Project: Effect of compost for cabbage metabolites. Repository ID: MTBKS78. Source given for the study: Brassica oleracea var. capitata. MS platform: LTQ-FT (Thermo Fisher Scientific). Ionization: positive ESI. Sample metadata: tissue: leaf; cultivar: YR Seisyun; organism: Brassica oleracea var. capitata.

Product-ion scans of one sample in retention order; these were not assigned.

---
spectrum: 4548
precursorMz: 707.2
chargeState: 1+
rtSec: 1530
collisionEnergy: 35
masses: [207.2, 321.1, 339.1, 351.1, 369.0]
heights: [29, 7, 49, 13, 100]

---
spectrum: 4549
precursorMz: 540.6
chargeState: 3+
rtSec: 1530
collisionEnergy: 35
masses: [310.2, 337.1, 444.1, 459.8, 473.3, 483.2, 523.6, 682.5, 735.3, 736.6]
heights: [65, 28, 28, 37, 30, 24, 33, 33, 52, 100]

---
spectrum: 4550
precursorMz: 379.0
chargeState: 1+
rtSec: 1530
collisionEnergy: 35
masses: [310.0, 311.0]
heights: [35, 100]

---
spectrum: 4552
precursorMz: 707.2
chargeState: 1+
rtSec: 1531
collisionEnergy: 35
masses: [207.1, 321.1, 339.2, 351.1, 369.1]
heights: [32, 6, 55, 14, 100]

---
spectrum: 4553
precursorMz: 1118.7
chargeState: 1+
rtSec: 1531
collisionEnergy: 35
masses: [857.8, 908.2, 1062.0, 1091.4, 1103.5]
heights: [9, 5, 15, 13, 100]

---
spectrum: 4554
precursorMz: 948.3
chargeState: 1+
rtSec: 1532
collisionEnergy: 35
masses: [413.4, 592.3, 722.6, 739.6, 749.8, 895.3, 896.1, 915.1, 923.5, 930.6]
heights: [35, 100, 78, 52, 43, 83, 29, 30, 74, 85]

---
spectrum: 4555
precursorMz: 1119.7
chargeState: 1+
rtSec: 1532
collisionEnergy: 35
masses: [588.5, 768.8, 806.5, 955.8, 1026.3, 1075.5, 1090.6, 1094.9, 1102.5, 1106.5]
heights: [16, 9, 16, 14, 34, 15, 33, 43, 7, 100]

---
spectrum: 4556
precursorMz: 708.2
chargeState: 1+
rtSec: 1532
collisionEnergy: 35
masses: [207.2, 208.1, 321.0, 339.1, 340.2, 351.0, 352.2, 369.1, 370.1, 595.6]
heights: [21, 10, 11, 53, 35, 7, 10, 100, 62, 11]

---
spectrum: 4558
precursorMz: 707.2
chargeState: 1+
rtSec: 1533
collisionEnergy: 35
masses: [207.1, 321.0, 339.0, 351.1, 369.1]
heights: [28, 5, 50, 10, 100]

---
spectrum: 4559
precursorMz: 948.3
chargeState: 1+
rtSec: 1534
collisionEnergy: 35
masses: [308.3, 584.9, 592.4, 722.2, 738.3, 739.4, 856.3, 875.5, 929.1, 930.7]
heights: [33, 43, 100, 20, 22, 72, 16, 22, 19, 47]

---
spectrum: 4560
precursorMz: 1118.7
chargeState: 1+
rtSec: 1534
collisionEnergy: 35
masses: [818.3, 1056.1, 1074.6]
heights: [67, 27, 100]

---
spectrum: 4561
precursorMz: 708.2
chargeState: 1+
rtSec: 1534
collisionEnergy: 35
masses: [207.2, 208.2, 339.1, 340.1, 350.6, 351.6, 369.0, 370.0, 558.8, 595.5]
heights: [53, 17, 64, 63, 8, 14, 100, 79, 12, 12]

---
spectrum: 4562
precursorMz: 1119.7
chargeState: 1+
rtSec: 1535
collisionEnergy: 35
masses: [751.5, 810.6, 939.6, 1104.4]
heights: [11, 7, 6, 100]

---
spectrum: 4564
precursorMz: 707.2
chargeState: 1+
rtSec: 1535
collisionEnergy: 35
masses: [207.1, 321.2, 339.1, 351.0, 369.1]
heights: [25, 6, 55, 14, 100]

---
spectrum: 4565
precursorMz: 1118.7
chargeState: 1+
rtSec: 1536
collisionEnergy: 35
masses: [723.5, 751.1, 893.7, 955.4, 1027.5, 1084.2]
heights: [36, 10, 19, 49, 100, 11]

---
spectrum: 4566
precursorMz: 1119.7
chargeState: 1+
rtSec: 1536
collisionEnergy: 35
masses: [751.2, 752.4, 855.1, 893.2, 895.3, 920.7, 946.2, 1059.8, 1083.6, 1086.8]
heights: [31, 36, 31, 50, 42, 53, 26, 18, 100, 63]

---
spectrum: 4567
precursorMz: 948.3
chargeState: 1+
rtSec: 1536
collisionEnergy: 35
masses: [365.0, 501.6, 512.4, 592.5, 722.5, 739.7, 749.5, 854.5, 911.3, 930.4]
heights: [19, 24, 16, 39, 33, 100, 38, 20, 19, 36]

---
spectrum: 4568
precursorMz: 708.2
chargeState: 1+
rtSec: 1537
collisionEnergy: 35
masses: [207.2, 208.3, 339.2, 340.2, 351.2, 369.0, 370.1, 546.2, 595.5, 596.7]
heights: [45, 9, 76, 37, 27, 100, 95, 9, 19, 9]

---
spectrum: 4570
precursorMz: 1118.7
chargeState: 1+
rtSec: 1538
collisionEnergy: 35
masses: [348.2, 751.4, 822.6, 894.1, 938.6, 946.3, 948.7, 1006.4, 1093.8, 1095.4]
heights: [59, 48, 27, 41, 39, 24, 37, 27, 47, 100]

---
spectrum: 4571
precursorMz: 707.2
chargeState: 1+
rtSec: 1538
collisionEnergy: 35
masses: [207.2, 291.1, 321.3, 339.1, 351.1, 369.1, 544.8]
heights: [30, 4, 12, 69, 14, 100, 8]

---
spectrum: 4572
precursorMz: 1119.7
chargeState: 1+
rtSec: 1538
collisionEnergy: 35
masses: [391.7, 575.1, 576.0, 736.4, 751.1, 957.4, 971.8, 1010.1, 1075.5, 1093.3]
heights: [34, 100, 22, 40, 28, 26, 18, 34, 31, 35]

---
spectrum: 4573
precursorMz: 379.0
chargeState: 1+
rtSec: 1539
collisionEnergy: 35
masses: [310.0, 311.0]
heights: [30, 100]

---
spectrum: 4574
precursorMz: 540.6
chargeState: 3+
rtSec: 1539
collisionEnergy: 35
masses: [312.1, 326.8, 372.2, 378.3, 393.3, 459.3, 522.3, 525.4, 681.4, 714.3]
heights: [41, 55, 45, 63, 37, 59, 30, 43, 100, 29]

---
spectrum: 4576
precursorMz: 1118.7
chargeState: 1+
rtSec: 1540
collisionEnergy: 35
masses: [751.2, 1025.3, 1043.2, 1100.7]
heights: [100, 12, 14, 54]

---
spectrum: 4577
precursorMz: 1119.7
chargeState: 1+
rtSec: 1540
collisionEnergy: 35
masses: [626.9, 699.8, 839.0, 896.2, 910.1, 1061.8, 1064.7, 1069.5]
heights: [16, 16, 11, 5, 9, 9, 100, 20]

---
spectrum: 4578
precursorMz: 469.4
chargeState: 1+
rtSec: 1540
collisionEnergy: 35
masses: [231.3, 315.3, 323.0, 329.1, 409.9, 423.2, 451.1, 452.0, 453.1, 457.7]
heights: [19, 19, 16, 15, 16, 29, 100, 24, 19, 40]

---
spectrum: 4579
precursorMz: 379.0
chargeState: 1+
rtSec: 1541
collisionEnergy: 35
masses: [310.0, 311.0]
heights: [32, 100]

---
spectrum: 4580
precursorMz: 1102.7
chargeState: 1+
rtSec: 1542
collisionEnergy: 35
masses: [485.2, 486.2, 607.4, 647.3, 648.3, 665.3, 666.3, 1044.4, 1083.7, 1084.6]
heights: [18, 26, 13, 28, 30, 100, 81, 24, 18, 39]

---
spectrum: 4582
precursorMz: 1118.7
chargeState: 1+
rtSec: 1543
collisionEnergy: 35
masses: [501.5, 584.5, 682.3, 887.7, 926.6, 956.1, 988.5, 1003.0, 1043.8, 1093.4]
heights: [22, 31, 52, 61, 11, 66, 40, 100, 51, 44]

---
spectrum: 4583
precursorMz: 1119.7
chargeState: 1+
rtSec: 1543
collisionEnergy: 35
masses: [322.4, 539.2, 611.1, 747.8, 828.2, 900.5, 939.2, 1052.2, 1062.3, 1105.3]
heights: [12, 10, 12, 13, 51, 10, 8, 100, 18, 23]

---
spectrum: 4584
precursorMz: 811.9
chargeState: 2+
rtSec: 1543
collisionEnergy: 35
masses: [666.6, 680.3, 681.1, 722.8, 736.5, 737.1, 788.6, 793.6, 1165.6, 1166.6]
heights: [11, 46, 14, 12, 20, 100, 18, 8, 16, 7]

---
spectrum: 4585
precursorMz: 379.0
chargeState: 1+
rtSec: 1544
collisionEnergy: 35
masses: [310.0, 311.0]
heights: [39, 100]

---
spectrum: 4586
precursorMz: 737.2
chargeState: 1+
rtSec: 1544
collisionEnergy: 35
masses: [207.2, 351.1, 369.0]
heights: [13, 11, 100]

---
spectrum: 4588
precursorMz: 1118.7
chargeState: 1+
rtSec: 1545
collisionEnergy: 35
masses: [841.3, 874.4, 896.4, 1100.6]
heights: [88, 50, 100, 43]

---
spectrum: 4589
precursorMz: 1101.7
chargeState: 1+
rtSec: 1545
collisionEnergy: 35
masses: [485.2, 486.2, 607.3, 647.3, 664.7, 665.4, 892.3, 970.5, 1043.6, 1083.5]
heights: [20, 8, 10, 29, 9, 100, 10, 7, 18, 39]

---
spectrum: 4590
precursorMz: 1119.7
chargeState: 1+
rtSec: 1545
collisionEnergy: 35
masses: [555.2, 722.9, 1005.0, 1031.7, 1049.5, 1057.0, 1092.7, 1099.4]
heights: [29, 34, 27, 21, 100, 40, 46, 40]

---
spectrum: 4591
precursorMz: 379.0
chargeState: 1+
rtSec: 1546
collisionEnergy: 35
masses: [310.0, 311.0]
heights: [30, 100]

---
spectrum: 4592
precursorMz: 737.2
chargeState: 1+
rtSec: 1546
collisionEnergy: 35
masses: [207.1, 351.1, 369.2]
heights: [18, 15, 100]

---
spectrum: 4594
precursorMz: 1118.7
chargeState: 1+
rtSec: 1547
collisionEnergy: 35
masses: [519.3, 689.4, 707.3, 933.5, 956.1]
heights: [63, 100, 48, 40, 60]

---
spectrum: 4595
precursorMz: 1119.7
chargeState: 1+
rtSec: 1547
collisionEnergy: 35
masses: [734.6, 752.5, 770.2, 939.2, 957.1, 1008.9, 1087.0, 1092.8, 1094.2, 1100.9]
heights: [36, 16, 56, 15, 36, 23, 34, 100, 30, 27]

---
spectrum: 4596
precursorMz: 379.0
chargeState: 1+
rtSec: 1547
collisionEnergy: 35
masses: [310.1, 311.0]
heights: [39, 100]

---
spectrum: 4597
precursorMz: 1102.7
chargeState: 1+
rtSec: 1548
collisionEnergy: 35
masses: [485.2, 486.3, 647.2, 648.4, 665.3, 666.3, 892.4, 1044.3, 1083.6, 1084.7]
heights: [24, 19, 30, 18, 100, 57, 13, 17, 14, 40]

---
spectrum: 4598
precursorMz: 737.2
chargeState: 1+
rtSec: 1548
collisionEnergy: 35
masses: [207.2, 351.2, 369.1, 680.1]
heights: [13, 9, 100, 4]

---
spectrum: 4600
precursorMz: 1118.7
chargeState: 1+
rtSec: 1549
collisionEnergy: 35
masses: [520.5, 852.9]
heights: [7, 100]

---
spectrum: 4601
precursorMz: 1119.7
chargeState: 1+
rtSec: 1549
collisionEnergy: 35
masses: [589.2, 751.5, 752.5, 811.1, 859.4, 891.4, 990.4, 1008.4]
heights: [42, 100, 22, 90, 33, 46, 35, 26]

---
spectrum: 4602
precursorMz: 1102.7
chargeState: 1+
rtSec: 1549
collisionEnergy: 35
masses: [485.3, 486.4, 647.3, 648.3, 665.3, 666.4, 892.4, 1044.5, 1083.5, 1084.6]
heights: [22, 21, 32, 25, 100, 78, 15, 22, 12, 45]

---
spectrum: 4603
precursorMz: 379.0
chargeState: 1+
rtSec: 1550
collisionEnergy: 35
masses: [310.1, 311.1]
heights: [40, 100]

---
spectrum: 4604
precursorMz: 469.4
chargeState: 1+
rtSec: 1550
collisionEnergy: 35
masses: [245.2, 265.1, 340.3, 350.3, 357.0, 362.1, 370.9, 437.0, 451.2, 452.2]
heights: [35, 23, 29, 47, 53, 40, 34, 33, 100, 59]

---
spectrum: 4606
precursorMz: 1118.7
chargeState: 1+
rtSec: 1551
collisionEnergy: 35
masses: [520.4, 715.5, 744.1, 810.8, 971.3, 1004.7, 1016.2, 1061.6, 1090.8, 1100.9]
heights: [13, 22, 13, 90, 10, 26, 44, 100, 58, 21]

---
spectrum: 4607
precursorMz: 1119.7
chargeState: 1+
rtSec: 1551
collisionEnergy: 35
masses: [753.7, 785.3, 795.4, 818.0, 829.6, 895.1, 1021.6, 1037.2, 1094.8, 1101.5]
heights: [54, 63, 73, 64, 54, 40, 46, 34, 100, 42]

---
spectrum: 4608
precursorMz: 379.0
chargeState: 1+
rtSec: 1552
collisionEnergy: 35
masses: [310.0, 311.0]
heights: [42, 100]

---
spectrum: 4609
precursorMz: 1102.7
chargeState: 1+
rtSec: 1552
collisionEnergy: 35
masses: [485.3, 486.2, 607.2, 647.3, 648.4, 665.2, 666.3, 1043.4, 1083.6, 1084.7]
heights: [22, 14, 9, 32, 14, 100, 40, 11, 18, 22]

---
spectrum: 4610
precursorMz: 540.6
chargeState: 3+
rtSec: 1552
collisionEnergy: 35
masses: [315.2, 391.5, 450.0, 455.3, 478.2, 496.4, 511.1, 516.1, 522.3, 737.2]
heights: [38, 39, 96, 71, 60, 74, 43, 45, 100, 33]

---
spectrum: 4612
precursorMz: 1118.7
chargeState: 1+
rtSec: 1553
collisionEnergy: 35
masses: [467.3, 509.3, 681.6, 1058.7, 1064.0]
heights: [40, 28, 10, 100, 13]

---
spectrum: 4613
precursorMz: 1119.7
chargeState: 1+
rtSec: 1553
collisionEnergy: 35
masses: [489.5, 794.9, 957.5, 1005.6, 1031.6, 1075.0, 1091.4, 1092.7]
heights: [26, 49, 100, 35, 29, 15, 33, 20]

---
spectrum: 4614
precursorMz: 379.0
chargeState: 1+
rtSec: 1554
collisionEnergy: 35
masses: [310.0, 310.9]
heights: [34, 100]

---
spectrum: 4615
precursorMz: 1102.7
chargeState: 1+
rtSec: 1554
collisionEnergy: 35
masses: [485.2, 486.3, 647.3, 648.4, 665.3, 666.4, 1043.4, 1044.4, 1083.5, 1084.5]
heights: [24, 21, 33, 19, 100, 46, 21, 12, 22, 27]

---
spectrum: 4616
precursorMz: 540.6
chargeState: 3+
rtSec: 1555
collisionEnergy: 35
masses: [243.2, 313.2, 327.3, 328.9, 362.9, 466.5, 505.8, 507.1, 719.7, 736.9]
heights: [31, 33, 43, 35, 48, 43, 41, 91, 57, 100]

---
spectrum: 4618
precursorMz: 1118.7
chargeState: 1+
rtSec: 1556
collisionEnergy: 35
masses: [487.4, 609.3, 610.9, 666.4, 730.6, 878.2, 893.6, 1013.8, 1027.1, 1054.1]
heights: [73, 100, 25, 96, 68, 58, 96, 28, 44, 87]

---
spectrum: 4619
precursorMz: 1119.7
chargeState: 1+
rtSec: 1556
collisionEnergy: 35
masses: [326.3, 751.2, 895.4, 962.4, 994.5, 1008.0, 1056.1, 1062.5]
heights: [24, 100, 38, 72, 52, 15, 52, 22]

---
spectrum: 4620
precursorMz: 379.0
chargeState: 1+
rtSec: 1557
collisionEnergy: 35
masses: [310.0, 311.0]
heights: [32, 100]

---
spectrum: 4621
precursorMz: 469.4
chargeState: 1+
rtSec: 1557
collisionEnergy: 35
masses: [221.1, 335.0, 346.2, 357.2, 378.7, 423.6, 433.0, 434.5, 447.1, 450.9]
heights: [76, 30, 22, 39, 40, 28, 26, 21, 61, 100]

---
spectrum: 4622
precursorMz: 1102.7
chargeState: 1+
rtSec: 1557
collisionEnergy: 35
masses: [485.3, 486.2, 607.2, 647.2, 648.2, 665.3, 666.3, 1044.4, 1083.7, 1084.6]
heights: [24, 23, 11, 27, 29, 100, 68, 17, 21, 37]

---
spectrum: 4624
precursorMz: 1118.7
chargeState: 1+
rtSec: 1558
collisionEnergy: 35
masses: [664.3, 747.4, 753.5, 1052.3]
heights: [16, 85, 58, 100]

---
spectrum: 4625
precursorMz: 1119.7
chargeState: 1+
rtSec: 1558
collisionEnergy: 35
masses: [487.2, 647.9, 725.5, 975.0, 990.2, 998.6, 1019.6, 1080.9, 1091.4, 1101.3]
heights: [16, 20, 31, 79, 55, 69, 20, 96, 100, 72]

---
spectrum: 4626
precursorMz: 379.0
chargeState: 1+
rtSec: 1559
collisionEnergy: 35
masses: [310.1, 311.1]
heights: [38, 100]

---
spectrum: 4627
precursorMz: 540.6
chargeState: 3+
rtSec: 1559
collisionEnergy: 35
masses: [360.2, 375.2, 406.8, 459.9, 462.6, 481.1, 522.9, 534.5, 736.4, 791.5]
heights: [48, 47, 68, 41, 53, 100, 71, 47, 55, 64]

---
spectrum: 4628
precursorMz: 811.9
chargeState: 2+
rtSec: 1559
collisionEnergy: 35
masses: [666.3, 680.2, 681.0, 723.2, 736.8, 737.5, 788.4, 789.0, 1164.7, 1165.7]
heights: [13, 46, 24, 16, 100, 54, 16, 14, 11, 18]

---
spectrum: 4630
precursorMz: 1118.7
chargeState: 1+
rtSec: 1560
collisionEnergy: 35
masses: [520.6, 719.3, 794.2, 863.5, 918.3, 920.7, 956.2, 985.4, 1054.0, 1099.9]
heights: [34, 32, 47, 27, 85, 25, 30, 32, 32, 100]

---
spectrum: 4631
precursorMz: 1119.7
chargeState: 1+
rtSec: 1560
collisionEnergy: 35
masses: [788.2, 913.6, 939.5, 1037.4, 1083.6, 1086.9, 1091.9, 1099.6]
heights: [5, 8, 13, 9, 11, 18, 4, 100]

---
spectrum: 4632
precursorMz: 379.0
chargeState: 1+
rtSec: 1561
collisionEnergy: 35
masses: [310.0, 310.9]
heights: [34, 100]

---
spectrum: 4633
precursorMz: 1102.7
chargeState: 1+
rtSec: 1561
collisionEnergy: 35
masses: [485.3, 486.3, 647.2, 648.2, 665.3, 666.4, 1043.4, 1044.5, 1083.6, 1084.6]
heights: [24, 17, 25, 20, 100, 45, 11, 12, 21, 29]

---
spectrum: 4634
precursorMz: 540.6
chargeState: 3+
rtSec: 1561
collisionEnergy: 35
masses: [185.4, 339.2, 378.1, 385.0, 392.9, 462.5, 494.4, 512.6, 522.6, 736.2]
heights: [20, 21, 17, 20, 22, 20, 17, 17, 29, 100]

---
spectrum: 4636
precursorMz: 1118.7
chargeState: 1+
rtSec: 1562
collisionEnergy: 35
masses: [668.6, 687.4, 776.4, 827.2, 847.6, 938.6, 985.1, 1091.9]
heights: [99, 52, 27, 39, 39, 100, 49, 64]

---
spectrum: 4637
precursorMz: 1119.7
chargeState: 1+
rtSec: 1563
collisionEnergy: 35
masses: [681.5, 702.3, 734.2, 828.6, 923.3, 1035.9, 1051.6, 1065.1, 1078.1, 1102.6]
heights: [18, 17, 11, 9, 9, 41, 8, 70, 8, 100]

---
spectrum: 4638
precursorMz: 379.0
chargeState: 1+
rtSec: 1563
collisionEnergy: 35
masses: [310.0, 311.0]
heights: [33, 100]

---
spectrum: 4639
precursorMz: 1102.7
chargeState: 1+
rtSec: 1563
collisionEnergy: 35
masses: [485.3, 486.3, 647.3, 648.3, 665.3, 666.4, 1043.5, 1044.4, 1083.6, 1084.5]
heights: [22, 16, 33, 17, 100, 49, 11, 14, 17, 27]

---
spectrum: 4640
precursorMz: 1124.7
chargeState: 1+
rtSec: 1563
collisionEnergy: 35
masses: [994.6, 995.7, 1038.8, 1065.7, 1066.6, 1096.5, 1105.6, 1106.6]
heights: [8, 7, 4, 82, 100, 4, 19, 28]

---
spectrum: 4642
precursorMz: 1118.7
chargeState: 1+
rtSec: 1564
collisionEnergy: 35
masses: [505.6, 602.3, 665.3, 751.6, 781.3, 956.6, 971.1, 983.6, 1024.2]
heights: [56, 19, 80, 11, 23, 30, 71, 20, 100]

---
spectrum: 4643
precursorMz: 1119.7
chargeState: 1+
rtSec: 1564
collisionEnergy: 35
masses: [676.3, 682.6, 761.3, 777.5, 826.5, 842.6, 957.2, 1007.4, 1091.7, 1101.3]
heights: [28, 29, 77, 80, 22, 82, 40, 51, 45, 100]

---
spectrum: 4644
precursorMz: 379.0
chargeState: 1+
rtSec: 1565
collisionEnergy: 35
masses: [310.0, 311.0]
heights: [33, 100]

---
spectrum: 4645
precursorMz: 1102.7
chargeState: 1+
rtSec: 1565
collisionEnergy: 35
masses: [485.3, 486.3, 607.4, 647.2, 648.4, 665.3, 666.4, 1044.6, 1083.8, 1084.7]
heights: [23, 20, 11, 32, 24, 100, 84, 23, 17, 43]

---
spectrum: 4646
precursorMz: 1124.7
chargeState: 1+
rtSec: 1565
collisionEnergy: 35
masses: [994.6, 995.7, 1038.7, 1065.7, 1066.7, 1105.6, 1106.6]
heights: [6, 7, 4, 68, 100, 15, 27]

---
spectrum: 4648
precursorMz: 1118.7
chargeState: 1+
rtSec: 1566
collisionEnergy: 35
masses: [612.2, 642.5, 739.0, 794.5, 808.6, 893.2, 1092.0]
heights: [65, 91, 46, 100, 54, 37, 81]

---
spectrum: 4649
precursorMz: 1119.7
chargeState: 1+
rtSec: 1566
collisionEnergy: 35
masses: [363.0, 461.1, 496.7, 761.3, 907.0, 962.9, 1024.0, 1071.3, 1075.9]
heights: [57, 30, 30, 21, 40, 14, 19, 100, 22]

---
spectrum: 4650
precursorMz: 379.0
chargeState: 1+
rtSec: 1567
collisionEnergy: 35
masses: [309.9, 311.0]
heights: [33, 100]

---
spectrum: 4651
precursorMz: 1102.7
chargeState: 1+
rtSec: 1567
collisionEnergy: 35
masses: [485.3, 486.3, 647.3, 648.2, 665.3, 666.3, 892.5, 1043.4, 1083.6, 1084.6]
heights: [19, 13, 25, 15, 100, 50, 12, 16, 17, 30]

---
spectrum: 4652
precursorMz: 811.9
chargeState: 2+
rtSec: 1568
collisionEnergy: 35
masses: [666.6, 680.5, 722.8, 736.8, 737.5, 788.7, 793.7, 802.2, 1165.5, 1166.5]
heights: [17, 65, 9, 100, 62, 26, 14, 10, 21, 10]

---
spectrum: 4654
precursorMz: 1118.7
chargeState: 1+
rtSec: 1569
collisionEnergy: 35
masses: [366.2, 450.4, 750.2, 877.6]
heights: [50, 43, 100, 16]

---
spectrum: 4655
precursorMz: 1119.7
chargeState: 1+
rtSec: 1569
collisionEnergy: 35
masses: [543.4, 713.3, 1091.7]
heights: [78, 100, 59]

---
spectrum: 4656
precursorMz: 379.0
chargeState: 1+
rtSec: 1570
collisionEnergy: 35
masses: [310.0, 311.0]
heights: [34, 100]

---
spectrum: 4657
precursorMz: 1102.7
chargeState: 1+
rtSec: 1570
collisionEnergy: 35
masses: [485.3, 486.2, 647.3, 648.3, 665.2, 666.3, 1043.5, 1044.4, 1083.6, 1084.5]
heights: [23, 21, 29, 24, 100, 65, 19, 13, 16, 37]

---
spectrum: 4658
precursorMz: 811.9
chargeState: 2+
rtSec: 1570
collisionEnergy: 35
masses: [666.3, 680.3, 680.9, 723.1, 736.8, 737.5, 788.4, 789.0, 793.7, 1165.6]
heights: [12, 51, 22, 20, 100, 74, 16, 15, 13, 21]

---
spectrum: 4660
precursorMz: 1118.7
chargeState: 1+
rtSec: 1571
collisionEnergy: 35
masses: [668.1, 772.5, 891.5, 894.4, 948.0, 961.1, 1071.6, 1089.5]
heights: [78, 23, 36, 40, 79, 22, 100, 67]

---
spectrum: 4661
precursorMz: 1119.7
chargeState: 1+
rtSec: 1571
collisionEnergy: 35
masses: [582.5, 654.0, 796.4, 830.9, 834.7, 962.4, 1029.0, 1042.5, 1085.4, 1101.0]
heights: [20, 20, 18, 21, 14, 24, 44, 72, 100, 45]

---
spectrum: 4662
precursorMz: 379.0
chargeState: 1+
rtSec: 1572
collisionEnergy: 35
masses: [310.0, 311.0]
heights: [31, 100]

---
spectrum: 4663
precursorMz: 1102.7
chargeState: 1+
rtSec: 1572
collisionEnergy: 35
masses: [485.2, 486.2, 647.3, 648.4, 665.3, 666.2, 892.4, 1044.5, 1083.7, 1084.8]
heights: [27, 24, 34, 17, 100, 62, 15, 18, 19, 34]

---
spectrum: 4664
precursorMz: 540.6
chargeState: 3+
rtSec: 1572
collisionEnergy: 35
masses: [252.5, 419.3, 494.0, 503.3, 507.2, 512.2, 522.2, 523.4, 585.9, 736.4]
heights: [20, 25, 19, 69, 24, 18, 100, 32, 29, 67]

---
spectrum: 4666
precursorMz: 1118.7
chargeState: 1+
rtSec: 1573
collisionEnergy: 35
masses: [377.4, 515.2, 625.4, 777.9, 785.2, 893.9, 897.5, 957.0, 1043.7, 1100.6]
heights: [54, 38, 56, 35, 37, 82, 71, 27, 100, 77]

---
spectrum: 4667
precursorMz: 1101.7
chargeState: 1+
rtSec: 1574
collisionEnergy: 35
masses: [339.2, 485.2, 486.1, 607.3, 647.3, 665.2, 891.4, 892.3, 1043.5, 1083.7]
heights: [7, 18, 10, 10, 24, 100, 5, 8, 19, 34]

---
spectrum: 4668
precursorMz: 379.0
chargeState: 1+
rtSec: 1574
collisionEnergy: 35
masses: [310.0, 311.0]
heights: [32, 100]

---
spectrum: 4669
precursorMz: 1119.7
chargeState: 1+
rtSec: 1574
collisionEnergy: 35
masses: [391.0, 664.7, 722.4, 913.3, 927.8, 967.3, 990.1, 1091.7, 1098.0, 1101.3]
heights: [12, 13, 16, 15, 18, 8, 9, 11, 100, 8]

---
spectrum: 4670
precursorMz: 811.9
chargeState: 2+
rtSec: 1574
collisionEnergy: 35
masses: [666.6, 680.2, 681.0, 722.8, 736.8, 737.5, 788.6, 802.3, 1164.5, 1165.6]
heights: [10, 43, 18, 12, 100, 42, 24, 8, 9, 17]

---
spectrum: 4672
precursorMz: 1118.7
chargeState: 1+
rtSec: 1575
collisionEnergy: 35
masses: [487.0, 681.3, 889.3, 956.3, 973.2, 976.3, 989.4, 1003.9, 1091.8, 1100.4]
heights: [38, 58, 14, 15, 23, 11, 100, 28, 33, 54]

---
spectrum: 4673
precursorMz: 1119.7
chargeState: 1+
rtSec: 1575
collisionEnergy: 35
masses: [405.8, 469.4, 540.5, 558.4, 818.1, 837.1, 859.7, 953.4, 1006.2, 1036.4]
heights: [27, 23, 21, 19, 36, 45, 14, 31, 29, 100]

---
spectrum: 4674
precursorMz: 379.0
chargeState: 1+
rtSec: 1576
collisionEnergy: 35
masses: [310.0, 311.0]
heights: [36, 100]

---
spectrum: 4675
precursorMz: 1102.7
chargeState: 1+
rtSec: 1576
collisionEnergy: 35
masses: [485.3, 486.2, 647.3, 648.3, 665.2, 666.3, 1043.5, 1044.5, 1083.6, 1084.6]
heights: [24, 15, 37, 18, 100, 66, 15, 13, 18, 32]

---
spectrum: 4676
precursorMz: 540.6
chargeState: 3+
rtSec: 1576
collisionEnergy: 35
masses: [327.0, 382.4, 392.0, 405.2, 418.6, 469.1, 483.0, 497.7, 522.4, 607.4]
heights: [54, 41, 75, 37, 54, 47, 45, 56, 100, 28]

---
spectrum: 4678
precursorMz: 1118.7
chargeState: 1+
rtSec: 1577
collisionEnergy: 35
masses: [389.4, 500.1, 509.8, 738.3, 750.4, 989.5, 1100.7]
heights: [60, 47, 36, 32, 100, 64, 86]

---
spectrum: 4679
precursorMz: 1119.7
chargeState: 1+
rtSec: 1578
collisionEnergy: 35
masses: [622.2, 820.2, 950.2, 966.3, 1005.6, 1025.0, 1042.6, 1097.1, 1101.3, 1104.3]
heights: [31, 25, 17, 54, 23, 43, 16, 48, 30, 100]

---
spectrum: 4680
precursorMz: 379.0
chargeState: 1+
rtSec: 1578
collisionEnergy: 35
masses: [310.0, 311.0]
heights: [29, 100]

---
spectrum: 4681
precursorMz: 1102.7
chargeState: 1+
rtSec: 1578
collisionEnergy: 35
masses: [485.3, 486.2, 647.3, 648.2, 665.2, 666.3, 892.3, 1044.5, 1083.6, 1084.7]
heights: [25, 18, 26, 22, 100, 61, 14, 14, 18, 44]

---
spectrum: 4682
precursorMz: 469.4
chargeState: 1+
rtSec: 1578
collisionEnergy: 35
masses: [207.2, 237.1, 321.0, 331.1, 339.0, 357.5, 366.4, 425.9, 450.9, 452.6]
heights: [18, 31, 25, 22, 100, 31, 20, 22, 51, 31]

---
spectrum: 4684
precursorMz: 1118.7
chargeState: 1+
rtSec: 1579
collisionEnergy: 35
masses: [451.2, 750.6, 760.6, 761.5, 907.4, 911.0, 1028.1, 1069.3, 1073.8, 1091.1]
heights: [23, 16, 24, 19, 100, 37, 7, 69, 25, 15]

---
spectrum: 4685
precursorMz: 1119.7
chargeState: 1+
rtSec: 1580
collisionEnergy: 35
masses: [569.1, 665.3, 677.3, 752.4, 802.4, 811.1, 820.6, 909.3, 957.3, 1101.4]
heights: [50, 41, 31, 55, 100, 53, 24, 49, 48, 30]

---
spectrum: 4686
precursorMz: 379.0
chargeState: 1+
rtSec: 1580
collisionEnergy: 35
masses: [310.0, 311.0]
heights: [33, 100]

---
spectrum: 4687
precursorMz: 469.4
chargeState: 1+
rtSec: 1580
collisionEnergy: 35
masses: [191.2, 269.2, 301.4, 336.0, 357.4, 404.4, 409.3, 451.0, 452.1, 453.6]
heights: [77, 55, 92, 54, 100, 74, 99, 63, 58, 79]

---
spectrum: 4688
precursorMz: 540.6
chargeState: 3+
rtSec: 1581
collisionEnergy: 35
masses: [226.2, 227.2, 341.1, 343.1, 406.3, 426.0, 496.1, 522.4, 525.4, 736.1]
heights: [23, 25, 26, 28, 17, 21, 36, 30, 66, 100]
